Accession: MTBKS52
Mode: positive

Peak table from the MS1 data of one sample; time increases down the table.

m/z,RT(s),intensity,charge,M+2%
140.998,828,6.0e1,-,-
200.996,828,1.1e1,-,-
476.458,828,9.1e0,-,-
464.429,829,1.4e1,-,-
474.378,829,1.2e1,-,-
272.890,829,1.1e1,-,-
110.020,830,8.2e1,-,-
140.993,830,5.2e1,-,-
113.016,831,5.0e1,-,-
146.982,831,1.6e1,-,-
145.959,831,4.2e1,-,-
114.017,832,1.7e1,-,-
178.990,832,1.1e1,-,-
242.902,832,1.0e1,-,-
140.952,833,2.5e1,-,-
110.526,833,1.1e1,-,-
158.966,833,5.2e1,-,-
566.540,833,1.6e1,-,-
190.981,833,1.1e1,-,-
108.023,833,9.4e0,-,-
154.970,834,6.7e1,-,-
274.873,834,1.9e1,-,-
138.981,834,1.0e1,-,-
113.965,835,2.3e1,-,-
146.987,835,1.6e1,-,-
101.018,835,1.1e1,-,-
113.018,835,5.4e1,-,-
313.899,835,2.7e1,-,-
145.954,836,3.6e1,-,-
140.989,836,4.4e1,-,-
195.995,836,4.3e1,-,-
154.974,837,6.3e1,-,-
450.393,837,1.6e1,-,-
153.950,839,1.6e1,-,-
101.513,839,1.0e1,-,-
139.991,839,6.7e1,-,-
112.522,839,5.4e1,-,-
101.070,839,3.8e1,-,-
602.563,840,1.2e1,-,-
530.495,841,9.1e0,-,-
113.964,842,2.1e1,-,-
100.019,842,2.1e1,-,-
522.507,842,1.5e1,-,-
101.012,843,1.6e1,-,-
113.019,844,5.5e1,-,-
566.572,844,2.4e1,-,-
111.521,844,8.7e1,-,-
112.516,844,5.1e1,-,-
663.448,844,1.1e1,-,-
670.575,845,3.6e1,-,-
100.013,845,2.5e1,-,-
109.517,845,7.4e0,-,-
110.020,846,7.4e1,-,-
490.418,847,1.9e1,-,-
562.491,847,1.2e1,-,-
141.969,848,8.3e1,-,-
224.990,848,3.4e1,-,-
145.959,849,3.9e1,-,-
464.410,849,1.9e1,-,-
467.448,849,1.1e1,-,-
561.499,849,1.0e1,-,-
113.022,849,5.1e1,-,-
154.978,850,5.0e1,-,-
284.906,850,4.7e1,-,-
188.983,850,2.2e1,-,-
637.667,850,1.0e1,-,-
592.553,851,2.1e1,-,-
588.537,851,1.9e1,-,-
413.262,851,1.0e1,-,-
623.678,851,8.1e0,-,-
143.963,851,8.2e1,-,-
125.968,852,1.4e1,-,-
415.268,852,9.1e0,-,-
137.976,853,1.2e1,-,-
645.647,853,7.1e0,-,-
113.018,853,5.0e1,-,-
670.645,853,1.4e1,-,-
579.627,853,1.0e1,-,-
594.571,854,2.0e1,-,-
616.379,854,1.6e1,-,-
575.384,855,1.8e1,-,-
153.972,855,1.8e1,-,-
505.464,855,1.3e1,-,-
139.994,856,6.1e1,-,-
494.474,856,3.3e1,-,-
100.017,856,1.8e1,-,-
702.581,856,1.0e1,-,-
670.545,856,2.5e1,-,-
356.302,856,1.0e1,-,-
144.987,857,2.9e1,-,-
313.908,857,2.4e1,-,-
615.372,857,1.8e1,-,-
115.962,857,1.0e1,-,-
112.521,857,5.4e1,-,-
165.981,857,2.0e1,-,-
567.564,857,1.6e1,-,-
146.990,857,8.6e0,-,-
551.532,858,1.9e1,-,-
139.990,858,6.6e1,-,-
101.006,858,1.5e1,-,-
444.358,859,1.1e1,-,-
112.113,859,4.8e0,-,-
224.996,859,2.7e1,-,-
592.628,859,2.2e1,-,-
111.520,860,7.4e1,-,-
141.960,860,6.8e1,-,-
520.471,860,3.2e1,-,-
633.435,860,2.7e1,-,-
646.626,861,1.8e1,-,-
495.463,861,1.6e1,-,-
482.464,862,2.7e1,-,-
196.002,863,3.4e1,-,-
139.993,864,6.8e1,-,-
590.537,864,1.7e1,-,-
355.275,864,4.4e1,-,-
532.465,864,2.6e1,-,-
618.598,865,3.2e1,-,-
284.920,865,5.4e1,-,-
468.455,865,3.5e1,-,-
158.968,866,3.6e1,-,-
488.393,866,1.3e1,-,-
139.991,866,6.5e1,-,-
112.515,866,4.9e1,-,-
480.507,866,1.9e1,-,-
187.984,866,1.3e1,-,-
550.522,867,4.1e1,-,-
616.582,867,1.9e1,-,-
442.441,867,1.6e1,-,-
610.701,867,1.5e1,-,-
101.071,867,6.0e1,-,-
137.962,868,1.1e1,-,-
482.454,869,3.7e1,-,-
578.615,869,2.3e1,-,-
507.473,869,1.7e1,-,-
547.468,869,1.1e1,-,-
646.626,870,2.4e1,-,-
112.120,870,7.3e0,-,-
142.996,870,2.7e1,-,-
614.580,870,2.0e1,-,-
555.547,870,1.5e1,-,-
143.961,871,8.7e1,-,-
544.543,871,1.1e1,-,-
496.489,872,5.0e1,-,-
533.482,872,1.7e1,-,-
140.954,872,1.6e1,-,-
100.008,872,1.5e1,-,-
413.247,872,1.2e1,-,-
508.477,873,4.7e1,-,-
480.439,873,4.7e1,-,-
562.528,873,3.2e1,-,-
660.626,873,2.0e1,-,-
642.593,873,1.7e1,-,-
514.516,873,1.7e1,-,-
284.945,874,2.5e1,-,-
142.990,875,3.2e1,-,-
282.916,875,2.3e1,-,-
101.510,875,1.5e1,-,-
101.011,875,1.2e1,-,-
554.535,875,3.8e1,-,-
141.960,876,7.1e1,-,-
506.466,876,5.0e1,-,-
576.543,876,3.5e1,-,-
538.555,877,5.1e1,-,-
286.924,877,2.6e1,-,-
497.518,877,1.2e1,-,-
617.623,877,1.0e1,-,-
589.568,877,1.0e1,-,-
145.958,877,3.3e1,-,-
526.513,877,2.7e1,-,-
100.013,878,2.3e1,-,-
593.588,878,2.3e1,-,-
542.432,878,2.2e1,-,-
481.454,878,2.1e1,-,-
113.018,879,6.2e1,-,-
637.306,879,5.5e1,-,-
492.457,880,4.6e1,-,-
142.994,880,2.5e1,-,-
158.974,880,2.5e1,-,-
604.559,880,2.2e1,-,-
633.602,880,1.7e1,-,-
495.472,881,3.3e1,-,-
399.318,881,2.1e1,-,-
464.423,881,1.8e1,-,-
624.645,882,3.5e1,-,-
143.962,883,8.0e1,-,-
141.959,883,5.8e1,-,-
574.532,883,4.5e1,-,-
631.549,883,8.0e0,-,-
313.917,884,2.0e1,-,-
530.506,884,2.7e1,-,-
141.964,885,8.0e1,-,-
507.464,885,2.2e1,-,-
470.526,885,2.1e1,-,-
564.542,886,5.7e1,-,-
551.520,886,2.2e1,-,-
502.462,886,1.9e1,-,-
490.485,886,1.3e1,-,-
562.540,887,6.4e1,-,-
494.477,887,6.2e1,-,-
532.500,887,5.3e1,-,-
